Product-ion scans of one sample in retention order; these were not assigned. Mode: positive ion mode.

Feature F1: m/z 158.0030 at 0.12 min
125.0028 100
106.9921 18
97.0078 13
158.0032 8
148.0190 3

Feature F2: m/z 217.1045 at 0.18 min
202.0777 100
217.1048 57
203.0856 22
155.0704 3
173.0811 3

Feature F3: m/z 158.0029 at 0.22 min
125.0025 100
106.9919 21
97.0076 13
158.0029 10
148.0186 3
78.9971 2

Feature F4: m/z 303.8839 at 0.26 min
202.0777 100
226.8935 45
280.8682 31
208.8833 29
203.0851 20
298.8798 5
233.8837 5
236.8788 4
180.8877 3
79.0802 3
97.9721 3
150.1778 3
235.7412 3
292.3277 3

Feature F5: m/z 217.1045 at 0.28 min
202.0777 100
217.1047 87
203.0839 17
111.0441 3
181.9384 3
105.0698 3
201.0698 3
54.9054 3

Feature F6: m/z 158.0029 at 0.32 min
125.0025 100
106.9919 18
97.0075 13
158.0028 8
148.0185 3

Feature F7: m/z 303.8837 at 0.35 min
202.0777 100
226.8936 98
280.8678 65
208.8831 58
203.0851 25
252.8730 7
190.8729 7
54.0505 4
254.8885 3
225.7697 3
207.2247 3
180.8899 3

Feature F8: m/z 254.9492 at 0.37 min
202.0777 100
231.8920 22
203.0856 21
187.9020 13
213.9229 12
123.9647 11
121.9660 9
128.8648 8
121.1012 6
231.9321 5
195.1376 5
169.9322 5
161.1187 4
98.9868 4

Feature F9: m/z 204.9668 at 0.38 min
202.0777 100
203.0847 21
187.1118 4
132.1093 3
176.9712 3

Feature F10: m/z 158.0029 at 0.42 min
125.0025 100
106.9919 20
97.0076 12
158.0028 9
148.0185 3

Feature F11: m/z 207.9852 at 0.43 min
184.9693 100
202.0777 39
207.9853 17
203.0853 9
174.9852 9
84.9598 5
202.9801 3
143.9971 3

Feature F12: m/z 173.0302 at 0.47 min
150.0142 100
149.9404 53
122.0192 23
131.9298 17
132.0036 12
114.9715 6
90.9032 6
167.9512 5
173.0302 3
99.0033 2
84.9596 2
149.9615 2

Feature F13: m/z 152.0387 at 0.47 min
129.0199 100
147.0306 35
128.0193 19
101.0249 13
111.0090 7
107.9599 7
119.0354 7
146.0297 6
106.0039 5
87.9934 5
100.0243 5
152.0360 3
83.0145 3
105.0031 3

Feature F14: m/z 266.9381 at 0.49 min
202.0777 100
203.0855 26
209.0790 13
179.1050 7
198.9574 5
169.0859 4
259.8080 4
123.0805 4
201.9556 3
53.0284 3

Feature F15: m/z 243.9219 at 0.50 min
202.0777 100
107.9667 81
90.9766 32
203.0842 24
106.9506 11
175.9546 8
72.0809 6
107.1459 4
63.0442 4
165.8141 4
67.8835 3

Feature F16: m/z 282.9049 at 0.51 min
202.0777 100
203.0847 18
90.9768 5
109.0384 4
130.1645 4
181.9694 3

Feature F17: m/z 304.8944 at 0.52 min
90.9766 100
202.0777 72
203.0863 19
236.9069 9
143.9359 2
155.0273 2

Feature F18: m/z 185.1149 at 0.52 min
117.9798 100
185.1150 55
161.9695 44
116.9721 11
179.9803 10
140.9961 7
161.9449 6
99.9691 6
112.9763 5
167.0703 5
167.1071 5
139.0754 5
143.9594 5
179.9559 5

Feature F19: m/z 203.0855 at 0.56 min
203.0833 100
115.0305 5
56.9076 4
150.8980 4

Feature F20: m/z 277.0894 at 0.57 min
202.0777 100
203.0848 23
261.0545 8
177.0338 6
219.0567 5
159.0230 4
142.9222 4
201.0458 3
111.1372 3
178.0544 3
111.0437 3

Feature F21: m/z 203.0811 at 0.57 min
203.0844 100
161.0962 5

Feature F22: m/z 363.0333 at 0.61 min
363.0333 100
202.0777 80
203.0851 14
270.9855 4
149.0231 2
205.1054 2
154.8844 2
93.0577 2
50.0738 2

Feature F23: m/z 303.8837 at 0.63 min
202.0777 100
226.8934 82
280.8678 72
208.8828 65
203.0853 29
190.8723 6
298.8781 5
243.8674 5
254.8891 4
262.8563 4
266.8719 3
252.0109 3
89.9668 3

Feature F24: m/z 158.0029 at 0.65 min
125.0025 100
106.9919 18
97.0076 12
158.0028 8
116.0052 4
148.0186 4
139.0184 2
79.0211 2

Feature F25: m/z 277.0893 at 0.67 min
202.0777 100
277.0886 35
203.0848 23
61.8929 4
110.8969 3
75.9849 3
144.0982 3
176.7861 3
196.2076 3
68.9785 3
94.0001 3

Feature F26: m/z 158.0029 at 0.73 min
125.0025 100
106.9919 19
97.0076 10
158.0029 8
148.0188 3

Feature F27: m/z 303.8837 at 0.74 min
202.0777 100
226.8934 44
280.8680 28
203.0839 25
208.8831 24
129.9841 3
252.8732 3
171.1319 2
138.9152 2

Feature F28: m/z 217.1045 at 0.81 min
202.0777 100
217.1048 69
203.0857 23
155.0705 4
78.0695 3
111.0439 3
132.1162 3
175.1121 3
97.9436 3

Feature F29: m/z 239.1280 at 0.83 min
202.0777 100
203.0850 24
239.1275 18
123.0805 8
169.0344 4
89.0598 4
60.0325 3
167.0551 3
215.9211 3
179.1054 3
179.9949 3
185.8307 3

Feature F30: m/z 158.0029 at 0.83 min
125.0025 100
106.9919 18
97.0075 11
158.0027 9
148.0185 2

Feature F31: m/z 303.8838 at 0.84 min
202.0777 100
226.8936 96
280.8677 70
208.8830 67
203.0863 26
298.8788 7
190.8729 7
236.8790 7
93.0915 4
239.8409 4
180.8884 4

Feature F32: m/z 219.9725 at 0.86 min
202.0777 100
196.9565 29
178.9458 24
150.9511 23
134.9562 22
152.9668 19
203.0851 18
168.9617 8
71.1039 4
186.8641 3
49.0222 3

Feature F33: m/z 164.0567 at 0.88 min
148.0757 100
142.9669 63
120.0808 26
142.9779 9
142.9876 6
119.9618 6
76.0217 6
121.9731 6
45.0138 5

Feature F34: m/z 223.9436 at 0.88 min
202.0777 100
200.9725 32
203.0851 22
155.9747 21
177.9567 14
165.0546 14
156.9826 11
182.0484 10
62.0185 10
121.0650 5
93.0699 3
182.9622 3
223.9436 3
52.0397 3

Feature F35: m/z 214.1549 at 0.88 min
202.0777 100
203.0860 23
114.9716 12
169.9330 11
214.1575 9
149.9402 4
172.9768 4
55.9344 4
144.9818 4
84.9963 3
141.0007 3
57.0632 3
98.0665 3
69.0267 3

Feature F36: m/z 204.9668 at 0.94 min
202.0777 100
203.0844 20
192.1513 3
187.8109 3

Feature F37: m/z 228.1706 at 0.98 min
228.1707 100
202.0777 63
163.9403 16
181.9507 16
203.0853 12
114.9713 10
186.9562 10
204.9666 4
91.9557 4
152.8170 2
129.1022 2
80.0130 2
146.9615 2
157.0298 2

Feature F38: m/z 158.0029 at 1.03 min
125.0025 100
106.9919 17
97.0075 13
158.0029 8
148.0185 2

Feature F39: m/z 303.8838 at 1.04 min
202.0777 100
226.8936 73
208.8829 58
280.8676 55
203.0834 22
190.8728 7
254.8895 4
236.8777 4
303.8818 3
252.8716 3
57.0372 3
128.1087 3
90.1277 3
127.9325 3

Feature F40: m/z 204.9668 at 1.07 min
202.0777 100
203.0856 17
151.1618 3
112.8753 3
177.0910 3
52.0793 3
83.1041 2
108.9551 2

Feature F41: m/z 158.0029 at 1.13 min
125.0025 100
106.9919 17
97.0076 12
158.0029 8
148.0185 3

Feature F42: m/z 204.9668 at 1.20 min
202.0777 100
203.0827 21
152.8192 5
114.9712 4
104.8931 3
64.0899 3

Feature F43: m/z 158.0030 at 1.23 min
125.0025 100
106.9919 19
97.0076 13
158.0028 9
148.0186 3

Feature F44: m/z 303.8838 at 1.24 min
202.0777 100
226.8935 85
208.8830 56
280.8678 55
203.0812 19
58.0652 11
175.1080 8
190.8727 5
180.8886 4
215.1022 3
298.8803 3
116.1453 3
236.8761 3
303.8824 3

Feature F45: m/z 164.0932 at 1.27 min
164.0934 100
119.9752 16
119.9502 11
154.1460 11
149.1927 10

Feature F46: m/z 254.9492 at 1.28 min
202.0777 100
203.0848 23
213.9228 13
231.8920 12
123.9645 10
187.9018 7
121.9663 6
195.1378 5
169.9335 5
236.9383 4
65.0545 3
57.9453 3
57.0145 3

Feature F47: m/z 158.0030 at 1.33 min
125.0025 100
106.9919 18
97.0076 11
158.0029 8
148.0185 4

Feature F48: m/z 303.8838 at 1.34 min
202.0777 100
226.8935 67
280.8677 47
208.8829 44
203.0856 22
298.8773 5
252.8731 5
190.8728 5
236.8775 3
212.0907 3
175.1076 3

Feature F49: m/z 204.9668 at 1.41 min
202.0777 100
203.0854 18
176.9711 4
163.1120 3
112.0029 3
71.0928 3

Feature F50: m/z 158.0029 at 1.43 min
125.0025 100
106.9920 19
97.0076 12
158.0029 8
148.0184 3

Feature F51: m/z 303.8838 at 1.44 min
202.0777 100
226.8935 65
280.8677 53
208.8829 49
203.0845 22
190.8731 8
252.8737 6
298.8787 6
254.8892 4
104.0705 3
180.8881 3
100.0582 3
236.9903 3
211.8239 3

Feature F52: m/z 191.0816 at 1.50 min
191.0815 100
167.9769 14
105.9627 3
167.9631 2
163.1111 2
139.9822 2
65.9283 2
129.0177 2

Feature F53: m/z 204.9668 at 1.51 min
202.0777 100
203.0849 19
114.9714 5
163.1122 4
51.9683 3
123.0746 3
163.0117 3
134.8782 3
120.9832 3

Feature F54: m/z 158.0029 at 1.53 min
125.0025 100
106.9919 18
97.0076 11
158.0028 9
148.0185 3

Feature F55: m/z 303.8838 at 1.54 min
202.0777 100
226.8938 83
208.8830 53
280.8676 47
203.0851 20
190.8728 6
298.8803 4
248.9155 3
254.8886 3
236.8786 3
217.8616 3
178.1490 3
189.9315 3
94.8816 3

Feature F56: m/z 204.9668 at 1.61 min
202.0777 100
203.0854 24
114.9722 3
163.1114 3
177.1274 3
159.1169 3
121.8675 3
163.0754 3
188.8017 2
158.1145 2
123.0892 2

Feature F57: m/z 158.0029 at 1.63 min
125.0025 100
106.9919 20
97.0075 12
158.0029 9
148.0186 2

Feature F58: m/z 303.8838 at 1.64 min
202.0777 100
226.8937 67
280.8678 49
208.8830 42
203.0834 18
298.8779 4
262.8590 3
252.8726 3
102.9097 2

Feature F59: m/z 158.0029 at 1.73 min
125.0025 100
106.9919 18
97.0076 12
158.0028 9
148.0185 4

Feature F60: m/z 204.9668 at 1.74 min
202.0777 100
203.0844 21
159.1172 3
114.9718 3
176.9722 3
187.1120 3
96.9693 3
197.1247 2
116.9544 2
57.0304 2

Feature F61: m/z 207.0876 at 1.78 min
202.0777 100
203.0838 20
137.0460 16
207.0880 11
147.1165 4
88.8662 4
73.8867 3

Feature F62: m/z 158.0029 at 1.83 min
125.0025 100
106.9919 18
97.0075 13
158.0029 8
148.0185 3

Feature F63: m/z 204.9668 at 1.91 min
202.0777 100
203.0853 21
163.1117 5
107.8867 3
47.9432 2

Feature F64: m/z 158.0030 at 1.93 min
125.0025 100
106.9919 16
97.0076 11
158.0028 9
148.0184 5
112.0756 3

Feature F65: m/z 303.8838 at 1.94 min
202.0777 100
226.8936 57
280.8677 48
208.8830 46
203.0843 24
190.8725 5
222.1483 3
298.8791 3
248.2787 3
260.0762 3

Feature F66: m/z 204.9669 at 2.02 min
202.0777 100
203.0847 22
114.9716 6
159.1171 4
132.9826 4
70.0003 3
184.1168 3
53.9424 3

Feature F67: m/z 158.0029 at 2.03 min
125.0025 100
106.9919 30
97.0076 11
158.0029 10
78.9969 3
148.0184 3

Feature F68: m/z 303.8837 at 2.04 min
202.0777 100
226.8936 50
280.8679 36
208.8831 31
203.0844 19
82.0424 2

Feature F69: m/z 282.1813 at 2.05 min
282.1815 100
202.0777 90
203.0835 14
64.9648 2
260.7813 2

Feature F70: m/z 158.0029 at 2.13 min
125.0025 100
106.9919 18
97.0075 12
158.0028 8
116.1068 7
148.0184 5

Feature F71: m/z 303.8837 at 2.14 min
202.0777 100
226.8936 57
280.8677 44
208.8830 41
203.0850 20
252.8732 8
190.8728 6
298.8793 4
153.1348 3
79.0721 3
257.8696 3
180.8883 2

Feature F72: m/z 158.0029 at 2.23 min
125.0025 100
106.9919 17
97.0076 12
158.0028 9
148.0185 6
85.0761 3
95.0856 3

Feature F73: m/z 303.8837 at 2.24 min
202.0777 100
226.8936 51
280.8675 45
208.8831 42
203.0856 26
190.8727 6
252.8729 6
180.8881 3
75.8824 3
111.9688 3
79.0759 3
131.8400 3
160.0255 3
133.8564 2

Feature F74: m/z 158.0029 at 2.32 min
125.0025 100
106.9919 19
97.0075 11
158.0028 8
148.0185 5

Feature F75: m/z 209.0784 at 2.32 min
202.0777 100
209.0785 64
203.0832 20
203.9388 10
149.0961 6
167.1068 4
191.1069 3
121.1010 3
155.8743 3
109.0645 3
137.0463 3
80.0447 2
58.0306 2
133.1334 2

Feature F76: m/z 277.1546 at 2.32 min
202.0777 100
277.1551 67
203.0853 20
231.1490 4
86.0965 4
98.0839 3
253.8805 3
270.0628 3
237.8054 3
245.7803 3

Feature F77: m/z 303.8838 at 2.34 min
202.0777 100
226.8936 50
280.8679 41
208.8830 35
203.0832 20
238.8757 3
76.0234 3
110.9608 3
227.9636 3
76.9900 3
100.0409 3

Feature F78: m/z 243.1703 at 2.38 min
202.0777 100
243.1703 46
203.0845 22
121.9662 5
219.8639 4
99.0917 3
83.1077 3
115.0629 3
211.8167 2
115.0276 2
52.9858 2

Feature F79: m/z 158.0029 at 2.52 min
125.0025 100
106.9919 19
97.0075 12
158.0029 10
112.1121 6
148.0185 5
130.0079 2

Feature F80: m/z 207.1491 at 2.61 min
207.1491 100
202.0777 39
203.0833 11
161.1320 3
119.0847 2
120.0808 2
149.0955 2
189.1638 1
126.1534 1
74.9672 1
82.9231 1

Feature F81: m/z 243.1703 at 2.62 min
202.0777 100
243.1704 52
203.0845 23
121.9665 4
171.0782 4
116.1214 4
225.1599 3
83.0493 3
118.0678 3
85.0102 3
114.9936 3

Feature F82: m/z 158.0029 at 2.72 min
125.0025 100
106.9919 18
97.0076 11
158.0028 9
148.0186 7
130.0080 3

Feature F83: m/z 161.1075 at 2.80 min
161.1073 100
114.9716 11
133.1011 8
119.0856 7
119.9570 7
116.9694 5
116.0532 4
137.9866 4
150.9755 4
128.9966 4
105.0699 4
45.9794 4
91.9988 3
57.0149 3

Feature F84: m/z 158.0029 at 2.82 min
125.0026 100
106.9919 17
97.0076 13
158.0028 10
148.0187 8
130.0079 3

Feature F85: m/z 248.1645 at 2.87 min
202.0777 100
248.1629 25
203.0848 21
230.1536 13
174.0914 8
212.1436 4
224.9265 4
230.1407 3
62.0568 3
105.0950 3
163.9984 3
51.9774 3
69.0742 3

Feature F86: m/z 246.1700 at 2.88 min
202.0777 100
203.0860 27
183.1015 8
60.0508 3

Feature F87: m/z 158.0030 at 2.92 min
125.0024 100
106.9919 18
97.0075 11
158.0028 9
148.0184 7

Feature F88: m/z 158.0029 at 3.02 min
125.0025 100
106.9919 16
97.0076 10
158.0028 8
148.0185 8
130.0080 2

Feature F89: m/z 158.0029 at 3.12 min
125.0025 100
106.9919 18
97.0076 11
158.0029 10
148.0186 9
130.0078 3

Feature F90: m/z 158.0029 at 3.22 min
125.0025 100
106.9919 30
97.0076 11
158.0028 10
148.0185 7
78.9970 3
130.0079 2

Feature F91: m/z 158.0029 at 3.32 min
125.0025 100
106.9919 20
97.0075 11
158.0028 10
148.0184 9
130.0078 3

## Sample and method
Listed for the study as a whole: Synechococcus, environmental samples
Instrument: Orbitrap Exploris 480
Preparation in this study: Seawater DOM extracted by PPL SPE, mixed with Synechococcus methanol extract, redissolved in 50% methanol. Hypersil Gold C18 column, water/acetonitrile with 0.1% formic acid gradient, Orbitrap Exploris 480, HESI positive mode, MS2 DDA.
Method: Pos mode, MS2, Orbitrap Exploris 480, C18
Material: algal extract only
Title: DOM Interlab Ring Trial LCMS - Lab 26
